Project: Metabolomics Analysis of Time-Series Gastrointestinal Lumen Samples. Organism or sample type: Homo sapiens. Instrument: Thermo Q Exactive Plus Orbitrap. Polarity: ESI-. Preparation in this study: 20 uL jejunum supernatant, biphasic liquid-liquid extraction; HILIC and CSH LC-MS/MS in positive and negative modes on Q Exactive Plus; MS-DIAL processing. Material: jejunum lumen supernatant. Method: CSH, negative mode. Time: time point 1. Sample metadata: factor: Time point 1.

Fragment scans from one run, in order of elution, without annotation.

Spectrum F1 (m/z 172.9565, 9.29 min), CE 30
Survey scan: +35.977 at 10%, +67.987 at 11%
# mass Height
172.9564 21.4
154.9458 100.0

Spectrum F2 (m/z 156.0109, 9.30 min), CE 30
# mass Height
156.0110 100.0
92.0490 45.9
79.9796 3.8
78.9717 1.7

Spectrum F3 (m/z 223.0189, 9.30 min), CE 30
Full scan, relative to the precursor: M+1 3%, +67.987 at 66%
# mass Height
141.0154 100.0
99.0049 4.5

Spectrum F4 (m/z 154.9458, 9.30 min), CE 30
# mass Height
154.9458 100.0
113.0590 1.7
108.0190 1.3
73.0278 1.8
72.9916 15.8

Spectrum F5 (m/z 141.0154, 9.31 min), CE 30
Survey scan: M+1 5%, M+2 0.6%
# mass Height
90.5570 100.0
89.4739 78.4

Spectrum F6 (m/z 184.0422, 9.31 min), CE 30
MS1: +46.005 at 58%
# mass Height
184.0422 100.0
182.0269 3.8
166.0321 10.2
118.1383 0.8
94.9788 3.4
76.9683 6.0

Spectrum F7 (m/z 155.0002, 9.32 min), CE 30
# mass Height
133.7322 9.8
129.6311 11.1
85.4278 11.0
73.0278 15.6
72.9916 100.0

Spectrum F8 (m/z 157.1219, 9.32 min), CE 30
# mass Height
157.1221 100.0
113.9247 93.9
98.9376 25.4
93.0524 8.6
89.0227 11.0
75.0073 26.8

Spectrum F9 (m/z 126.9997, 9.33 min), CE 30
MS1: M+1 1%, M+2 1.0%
# mass Height
102.8531 90.3
99.8368 89.6
78.3028 100.0

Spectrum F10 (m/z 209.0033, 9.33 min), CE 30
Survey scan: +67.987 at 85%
# mass Height
141.0156 25.4
127.0360 5.8
126.9996 100.0
76.9685 3.9

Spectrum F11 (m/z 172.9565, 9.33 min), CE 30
# mass Height
172.9565 19.5
154.9458 100.0

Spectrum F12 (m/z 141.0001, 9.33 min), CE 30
# mass Height
124.1510 100.0
98.8492 86.5
86.1558 94.0

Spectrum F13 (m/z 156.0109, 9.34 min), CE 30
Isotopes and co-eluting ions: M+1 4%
# mass Height
156.0110 100.0
92.0490 49.9
79.9795 3.6
78.9716 3.0

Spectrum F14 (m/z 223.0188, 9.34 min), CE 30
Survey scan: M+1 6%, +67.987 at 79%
# mass Height
141.0154 100.0
99.0046 3.6

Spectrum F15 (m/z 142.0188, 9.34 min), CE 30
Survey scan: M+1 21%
# mass Height
110.1282 80.9
106.9287 78.1
100.0217 100.0

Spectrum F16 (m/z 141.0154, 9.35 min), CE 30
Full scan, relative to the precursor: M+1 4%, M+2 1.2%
# mass Height
138.1712 70.0
125.9499 59.2
125.1380 66.1
122.8396 64.7
121.9911 100.0
100.9679 65.9
100.0796 76.9
96.9481 70.0
83.9080 68.9
73.0618 83.1
72.8775 59.6

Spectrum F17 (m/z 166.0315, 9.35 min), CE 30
# mass Height
151.8824 76.7
121.5589 80.8
107.0142 97.2
91.7282 86.9
89.4004 80.2
85.7117 100.0
84.7774 84.3
74.0338 80.6

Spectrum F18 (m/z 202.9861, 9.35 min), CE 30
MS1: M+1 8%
# mass Height
202.9865 36.9
174.9910 100.0
160.9753 42.5
160.8913 3.5
132.9804 10.0
121.0278 3.1

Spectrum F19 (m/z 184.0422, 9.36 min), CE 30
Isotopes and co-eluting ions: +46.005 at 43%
# mass Height
184.0422 100.0
182.0265 1.6
166.0312 9.2
148.0209 1.1
94.9787 2.2
76.9684 5.6
71.0863 0.9

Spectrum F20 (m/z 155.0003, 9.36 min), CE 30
# mass Height
97.0508 8.3
94.9787 9.0
75.0323 7.7
73.0275 12.0
72.9914 100.0

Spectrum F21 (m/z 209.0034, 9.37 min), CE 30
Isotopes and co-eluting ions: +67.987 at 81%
# mass Height
203.1784 4.0
191.0557 6.3
166.9827 5.7
141.0154 21.1
127.0368 4.1
126.9996 100.0
76.9684 3.2

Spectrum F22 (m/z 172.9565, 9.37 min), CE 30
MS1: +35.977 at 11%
# mass Height
172.9565 19.6
154.9458 100.0

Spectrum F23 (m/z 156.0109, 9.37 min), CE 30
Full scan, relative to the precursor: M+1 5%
# mass Height
156.0110 100.0
92.0490 44.6
79.9795 3.1
78.9718 2.4

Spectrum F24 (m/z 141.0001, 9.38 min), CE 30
# mass Height
130.7558 97.7
92.4228 100.0
92.2305 98.1
88.4403 92.3

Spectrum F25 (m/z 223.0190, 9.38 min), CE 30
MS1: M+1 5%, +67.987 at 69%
# mass Height
141.0154 100.0
99.0047 3.7

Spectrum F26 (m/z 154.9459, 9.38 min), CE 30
# mass Height
154.9459 100.0
78.7191 1.6
72.9916 15.5

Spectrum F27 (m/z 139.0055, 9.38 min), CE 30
# mass Height
139.0054 23.6
96.9586 100.0

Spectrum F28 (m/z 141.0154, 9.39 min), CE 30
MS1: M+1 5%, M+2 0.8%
# mass Height
132.0880 89.1
124.0635 82.6
122.0626 73.2
117.0031 100.0
113.9908 72.0
107.0380 75.2
97.0934 84.7
96.8972 85.9
93.9775 84.5
93.0418 75.0
80.9893 74.0
74.8814 90.8

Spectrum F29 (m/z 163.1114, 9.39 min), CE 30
# mass Height
163.1114 100.0
94.9790 44.3
83.0232 2.3
76.9684 3.8

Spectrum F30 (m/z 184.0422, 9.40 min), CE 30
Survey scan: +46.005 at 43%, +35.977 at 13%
# mass Height
184.0422 100.0
182.0268 1.8
166.0316 12.4
136.9738 0.9
94.9788 3.5
76.9686 6.7
75.9301 0.8
73.8999 1.0
